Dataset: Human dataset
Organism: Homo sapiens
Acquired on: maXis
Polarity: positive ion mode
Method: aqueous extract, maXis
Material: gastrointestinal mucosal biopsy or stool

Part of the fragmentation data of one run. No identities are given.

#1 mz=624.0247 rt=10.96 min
++++, over 50% | 622.021
++, 5 to 20% | 539.999, 477.982
+, up to 5% | 475.986, 455.979, 558.008, 393.965

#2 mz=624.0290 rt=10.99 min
++++, over 50% | 622.026
++, 5 to 20% | 540.001
+, up to 5% | 477.986, 558.013, 475.990

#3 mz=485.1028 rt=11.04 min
++++, over 50% | 485.102
+++, 20 to 50% | 225.046, 95.082
++, 5 to 20% | 227.036, 228.029, 283.041, 331.019, 299.058, 294.947, 209.031, 215.033, 262.963, 272.915, 276.943, 419.257, 129.094, 365.009, 385.012, 468.065, 241.958, 286.999, 300.062, 423.202, 303.058, 405.100, 436.259, 238.836, 268.996, 298.906, 482.831, 177.038, 192.002, 244.939, 244.967, 257.186, 324.960

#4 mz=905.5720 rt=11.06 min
++++, over 50% | 169.023, 341.298
+++, 20 to 50% | 435.279, 436.283
++, 5 to 20% | 342.301, 475.264, 339.286, 112.998, 457.261, 343.301, 170.025, 187.032, 655.424, 473.257, 890.005
+, up to 5% | 627.515, 751.815, 143.115, 340.285, 435.349, 495.289, 433.261, 477.296, 602.944, 529.727, 574.971, 580.164, 204.090, 301.769, 341.373, 592.161, 211.113, 340.922, 115.049, 286.165, 607.501

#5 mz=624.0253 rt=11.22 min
++++, over 50% | 622.022
++, 5 to 20% | 539.998, 477.982
+, up to 5% | 558.008, 455.981

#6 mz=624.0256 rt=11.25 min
++++, over 50% | 622.022
++, 5 to 20% | 539.998, 477.982
+, up to 5% | 558.009, 393.964

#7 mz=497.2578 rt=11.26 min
++++, over 50% | 497.256
+++, 20 to 50% | 156.962, 465.233, 495.244, 184.069
++, 5 to 20% | 463.212, 466.235, 369.292, 212.986, 240.910, 124.936, 165.016, 441.203, 157.974, 304.978, 294.973, 169.025, 397.086, 174.972, 329.243, 264.958, 312.157, 464.227, 290.942, 341.042, 466.289, 467.234, 268.952, 131.005, 298.977, 315.135, 367.316, 414.335, 268.928, 254.978, 258.098

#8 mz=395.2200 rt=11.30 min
++++, over 50% | 174.989, 173.009, 158.994, 170.994, 313.167
+++, 20 to 50% | 199.026, 176.988, 189.006, 130.999, 184.987, 187.026, 116.971, 185.010, 331.176, 167.035, 142.998, 199.003, 155.013, 156.978, 315.161, 201.016, 144.995, 187.001, 160.988, 176.999, 349.187, 155.037, 171.046, 186.979, 213.036, 256.091, 311.150, 115.963, 259.077, 181.051, 193.014

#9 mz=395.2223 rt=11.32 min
++++, over 50% | 173.010, 174.990, 189.005, 191.000, 176.985
+++, 20 to 50% | 170.995, 198.999, 158.994, 184.985, 331.175, 313.163, 172.990, 185.010, 145.015, 155.034, 190.008, 153.020, 155.009, 116.973, 186.982, 187.004, 130.998, 199.028, 115.964, 167.035, 311.158, 143.000, 209.084, 333.168, 195.068, 141.000, 229.068, 160.988, 179.036, 181.047, 315.168

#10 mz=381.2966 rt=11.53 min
++++, over 50% | 185.009, 170.994, 174.989
+++, 20 to 50% | 199.027, 189.004, 187.006, 167.034, 130.999, 153.019, 176.985, 184.982, 203.020, 142.999, 156.982, 199.001, 172.992, 181.051, 157.017, 186.012, 241.067
++, 5 to 20% | 179.036, 339.180, 140.993, 239.054, 144.994, 225.093, 195.068, 183.049, 153.995, 357.192, 186.983, 201.020, 249.116, 159.011, 337.167, 132.995

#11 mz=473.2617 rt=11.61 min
++++, over 50% | 473.261, 341.303, 339.288, 134.978
+++, 20 to 50% | 471.239, 176.994, 251.045
++, 5 to 20% | 285.285, 169.023, 299.134, 342.305, 131.039, 265.262, 421.439, 211.969, 331.204, 314.276, 260.997, 123.121, 304.265, 440.335, 342.238, 155.013, 381.303, 135.116, 195.021, 209.156, 341.358, 361.263, 364.255, 281.771, 107.959, 209.020, 379.321, 443.261, 455.270

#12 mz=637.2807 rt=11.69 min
++++, over 50% | 581.222, 582.224
+++, 20 to 50% | 337.014, 525.157, 393.070, 637.285, 295.101
++, 5 to 20% | 583.226, 526.157, 239.051, 338.153, 473.251, 170.988, 635.278, 296.847, 394.077, 525.216, 172.985, 162.929, 277.099, 107.079, 241.059, 316.899, 331.943, 363.165, 301.131, 336.168, 413.019, 163.012, 301.997, 355.025, 451.328, 125.027, 165.129, 469.102, 493.011

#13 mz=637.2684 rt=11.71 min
++++, over 50% | 581.209
+++, 20 to 50% | 337.004, 525.149, 393.064, 582.212, 637.269
++, 5 to 20% | 147.108, 526.151, 239.033, 394.067, 469.089, 583.212
+, up to 5% | 338.008, 163.006, 133.091

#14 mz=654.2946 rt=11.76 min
++++, over 50% | 581.208, 637.272
+++, 20 to 50% | 393.062, 525.151, 638.267
++, 5 to 20% | 337.001, 582.206, 583.217, 470.087, 190.999, 471.687, 330.860, 342.852, 639.270, 526.152, 581.746, 235.091, 264.880, 132.085, 160.024, 204.074, 230.940, 192.005, 205.009, 308.957, 411.063, 415.083, 168.063, 280.832, 283.085, 516.987, 134.084, 287.136, 321.004, 147.112, 377.280

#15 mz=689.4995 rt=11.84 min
++++, over 50% | 689.499
++, 5 to 20% | 305.161, 529.461, 420.882, 374.219, 152.049, 304.081, 353.257, 477.048, 359.286, 256.066, 291.106, 307.167, 457.121, 135.115, 558.583, 583.241, 332.838, 333.139, 415.253, 588.114, 248.828, 393.956, 184.015, 197.121, 602.006, 289.893, 264.924, 489.141, 495.229, 156.802, 176.944, 238.060, 427.141, 518.052, 589.146

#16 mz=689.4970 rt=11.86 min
++++, over 50% | 689.498
++, 5 to 20% | 258.745, 263.135, 309.936, 294.849, 103.036, 537.160, 344.887, 546.018, 174.911, 209.143, 354.926, 213.085, 312.875, 336.179, 290.032, 373.013, 335.163, 446.785, 496.210, 527.150, 543.995, 156.071, 288.899, 322.187, 370.828, 192.990, 234.264, 251.125, 359.034, 490.131, 561.727, 595.324, 269.029, 292.155, 539.993

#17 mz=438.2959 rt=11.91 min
++++, over 50% | 112.997, 169.022
++, 5 to 20% | 170.025, 213.039, 331.173, 310.156, 304.949, 174.987, 81.073, 119.082, 173.002
+, up to 5% | 111.098, 187.032, 179.150, 179.066, 141.961, 131.002, 109.102, 176.988, 222.235, 276.091, 97.106, 101.069, 126.959, 111.114, 250.940, 114.006, 125.091, 269.222, 279.085, 162.992, 210.027, 117.933, 246.011, 282.984, 336.174

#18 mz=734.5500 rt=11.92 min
++++, over 50% | 184.069
+++, 20 to 50% | 185.072
++, 5 to 20% | 210.971, 440.835, 212.993, 441.152, 150.997, 281.218, 401.919, 371.813, 414.198, 141.132, 312.141, 444.814, 527.014, 90.973, 339.193, 426.095, 384.354, 129.095, 132.082, 331.169, 342.992, 212.917, 472.363, 224.868, 352.030, 578.935, 193.079, 236.949, 309.170, 462.227, 539.309, 656.142, 383.891, 483.689

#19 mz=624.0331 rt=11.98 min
++++, over 50% | 622.029
++, 5 to 20% | 540.005, 477.988
+, up to 5% | 558.016, 475.992, 393.970

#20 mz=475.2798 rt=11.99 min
++++, over 50% | 475.278, 251.046, 307.108, 363.169
+++, 20 to 50% | 473.263, 341.303, 308.109, 209.016, 342.307, 134.983, 339.291
++, 5 to 20% | 419.234, 172.085, 364.174, 257.853, 309.115, 468.089, 358.933, 381.301, 169.029, 443.264, 363.065, 379.281, 440.323, 114.004, 269.050, 379.805, 95.083, 251.096, 441.253, 174.217, 204.878, 384.070, 402.191, 421.949, 267.266

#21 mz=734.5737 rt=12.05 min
++++, over 50% | 184.074
++, 5 to 20% | 185.078, 734.563, 294.913, 120.088, 252.992, 129.106, 450.483, 142.123, 430.802, 475.237, 224.056, 515.967, 240.901, 338.193, 470.375, 341.307, 724.875, 277.863, 464.410, 654.325, 369.795, 549.082, 485.444, 493.347, 562.234, 422.835, 180.036, 223.889, 515.222, 382.782, 585.831, 670.949, 454.229, 673.129, 163.915

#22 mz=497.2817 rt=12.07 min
++++, over 50% | 497.280
+++, 20 to 50% | 441.220, 463.229
++, 5 to 20% | 466.246, 465.240, 308.954, 169.028, 325.719, 374.056, 193.086, 142.919, 212.053, 154.022, 183.176, 239.239, 231.975, 185.094, 212.994, 218.889, 280.964, 309.992, 189.025, 325.027, 490.171, 124.940, 320.020, 156.970, 243.095, 262.970, 134.986, 139.039, 171.082, 304.945, 312.833, 393.742, 112.999

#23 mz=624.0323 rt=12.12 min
++++, over 50% | 622.029
++, 5 to 20% | 540.005, 477.987
+, up to 5% | 558.014, 475.992, 624.031

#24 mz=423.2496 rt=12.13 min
++++, over 50% | 174.990, 173.010, 189.004, 170.993
+++, 20 to 50% | 185.007, 184.985, 158.994, 187.022, 341.196, 187.005, 176.986, 160.990, 181.050, 359.211, 131.000, 156.979, 118.967, 155.011, 167.011, 177.006, 116.982, 203.019, 142.995, 191.000, 267.089, 172.986, 131.023
++, 5 to 20% | 173.993, 343.190, 199.024, 167.033, 165.001, 185.039, 211.023, 190.007, 157.010

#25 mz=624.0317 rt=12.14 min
++++, over 50% | 622.029
++, 5 to 20% | 540.005, 477.988
+, up to 5% | 558.013, 393.969

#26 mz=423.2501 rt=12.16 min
++++, over 50% | 189.005, 158.994, 174.988, 170.995, 173.008, 199.026, 167.037
+++, 20 to 50% | 185.009, 177.004, 184.983, 203.021, 341.198, 181.050, 116.984, 169.047, 359.205, 169.026, 395.226, 186.011, 187.026, 160.987, 183.051, 171.994, 227.051, 186.982, 113.001, 167.010, 213.044, 176.984, 98.962, 195.064, 156.979, 128.960
++, 5 to 20% | 155.011, 215.052, 127.982

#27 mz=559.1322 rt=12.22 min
++++, over 50% | 559.132
++, 5 to 20% | 557.442, 358.071, 359.066, 224.067, 223.065, 301.063, 208.041, 181.167, 281.052, 191.007, 206.056, 228.038, 397.760, 287.007, 347.203, 357.068, 171.018, 374.118, 341.240, 356.065, 361.198, 155.066, 184.117, 215.892, 225.041, 355.066, 395.021, 121.028, 147.063, 377.212, 257.067, 285.898, 288.006, 299.062, 269.017

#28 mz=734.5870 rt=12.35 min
++++, over 50% | 184.077
++, 5 to 20% | 185.081, 386.247, 497.370, 497.805, 731.430, 242.932, 363.239, 418.242, 124.880, 329.026, 250.191, 724.955, 595.685, 332.410, 310.169, 310.950, 360.935, 156.964, 267.101, 188.998, 282.297, 224.111, 125.001, 391.280, 405.803, 341.073, 239.892, 287.174, 322.990, 447.145, 192.041, 346.213, 217.164, 450.366, 205.180

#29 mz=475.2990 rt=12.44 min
++++, over 50% | 475.300, 251.056
+++, 20 to 50% | 363.184, 341.320, 307.119, 342.318, 134.986
++, 5 to 20% | 164.937, 308.123, 209.025, 473.366, 252.057, 279.272, 168.089, 202.073, 317.992, 364.194, 115.969, 66.993, 113.006, 137.134, 305.266, 307.155, 196.013, 243.982, 268.981, 111.119, 328.099, 431.344, 121.105, 159.979, 279.797, 109.104, 116.055, 291.270, 291.970

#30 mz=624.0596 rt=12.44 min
++++, over 50% | 622.053
++, 5 to 20% | 540.027, 558.038, 478.007
+, up to 5% | 393.984

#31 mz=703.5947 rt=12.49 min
++++, over 50% | 184.079
++, 5 to 20% | 185.081, 170.009, 184.120, 319.194, 186.084, 183.826, 168.045, 339.176, 435.252, 162.029, 213.057, 132.117, 270.900, 449.943, 474.055, 313.287, 232.168, 339.210, 355.310, 281.111, 568.119, 335.142, 377.227, 404.713, 414.748, 554.392
+, up to 5% | 104.108, 220.937, 113.097, 128.972, 459.318, 468.829, 554.766, 701.547, 102.094

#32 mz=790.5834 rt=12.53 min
++++, over 50% | 184.080, 605.572
+++, 20 to 50% | 606.572
++, 5 to 20% | 265.256, 104.108, 339.297, 604.556, 607.575, 788.637, 604.687, 135.120, 151.153, 283.930, 279.862, 605.660, 149.136, 191.024, 341.353, 542.686, 579.211, 435.944, 447.361, 474.322, 114.152, 537.176, 353.274, 603.739, 103.954, 547.150, 267.285, 402.165, 409.026, 620.504, 786.606, 155.015, 283.000

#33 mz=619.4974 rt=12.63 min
++++, over 50% | 540.013
+++, 20 to 50% | 477.994, 558.022, 393.975
++, 5 to 20% | 475.999, 455.994, 415.976, 331.961, 413.981, 619.498, 617.178, 339.253, 287.951, 289.948, 541.014, 351.963, 457.986, 311.953, 290.008, 291.943, 333.953, 373.964
+, up to 5% | 559.017, 290.929, 395.970, 478.983, 310.996, 269.937, 477.003, 247.935, 353.960, 329.959, 340.256, 248.983, 245.938, 414.969

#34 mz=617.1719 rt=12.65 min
++++, over 50% | 617.171, 339.248
+++, 20 to 50% | 615.474, 540.003
++, 5 to 20% | 477.984, 299.063, 281.252, 615.563, 430.233, 455.988, 558.020, 109.104, 107.091, 183.031, 319.236, 333.985, 311.972, 351.757, 331.954, 524.672, 163.148, 233.014, 338.238, 166.099, 361.018, 183.984, 197.078, 250.936, 288.035, 302.074, 487.103, 137.091, 265.901, 374.962, 475.994, 422.974

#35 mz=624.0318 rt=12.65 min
++++, over 50% | 622.028
++, 5 to 20% | 540.004, 558.015
+, up to 5% | 477.988, 475.993, 624.032, 455.986, 393.970

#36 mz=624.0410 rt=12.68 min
++++, over 50% | 622.037
++, 5 to 20% | 540.012, 477.992
+, up to 5% | 558.022, 393.974, 476.000, 624.040

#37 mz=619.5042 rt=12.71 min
++++, over 50% | 540.017, 478.000
+++, 20 to 50% | 558.029, 393.978, 476.003, 455.998, 619.504, 415.982
++, 5 to 20% | 413.989, 289.952, 339.258, 331.961, 541.017, 395.975, 351.965, 349.974, 248.983, 287.955, 290.933, 457.995, 329.965, 411.991, 269.942, 333.954, 414.979, 371.977, 125.995, 311.955, 373.973, 520.010, 352.951
+, up to 5% | 309.962, 353.966, 248.926, 391.983, 334.942

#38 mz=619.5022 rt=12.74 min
++++, over 50% | 540.016
+++, 20 to 50% | 477.998, 558.028, 393.978, 455.994
++, 5 to 20% | 413.984, 476.004, 339.256, 619.503, 415.979, 331.959, 541.022, 351.965, 353.963, 559.028, 457.994, 352.952, 287.951, 269.941, 289.952, 354.949, 309.956
+, up to 5% | 204.979, 206.969, 371.973, 373.974, 290.935, 291.942, 329.966, 340.259, 267.948, 416.967, 288.940, 494.012, 290.011, 349.973

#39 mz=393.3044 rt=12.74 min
++++, over 50% | 149.026
+++, 20 to 50% | 150.030
++, 5 to 20% | 158.997, 141.025, 393.303, 189.008, 151.032, 274.102, 391.288, 187.025, 230.079, 367.206, 313.169, 143.005, 97.102, 116.993, 171.001, 160.990, 128.001, 149.066, 121.028, 204.951, 266.916, 114.970, 140.991, 150.979, 111.085, 213.022, 131.005, 157.018, 350.238, 121.102, 154.831, 325.176, 139.009, 293.140

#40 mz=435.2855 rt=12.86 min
++++, over 50% | 169.026, 112.999
++, 5 to 20% | 170.029, 184.886
+, up to 5% | 161.131, 93.022, 266.279, 109.101, 139.019, 301.086, 78.017, 177.041, 183.211, 240.057, 142.018, 207.218, 130.973, 368.738, 98.981, 164.991, 170.997, 260.112, 135.925, 189.009, 92.129, 95.089, 404.022, 433.186, 94.988, 111.112, 237.226, 322.062, 341.084, 258.933, 261.100
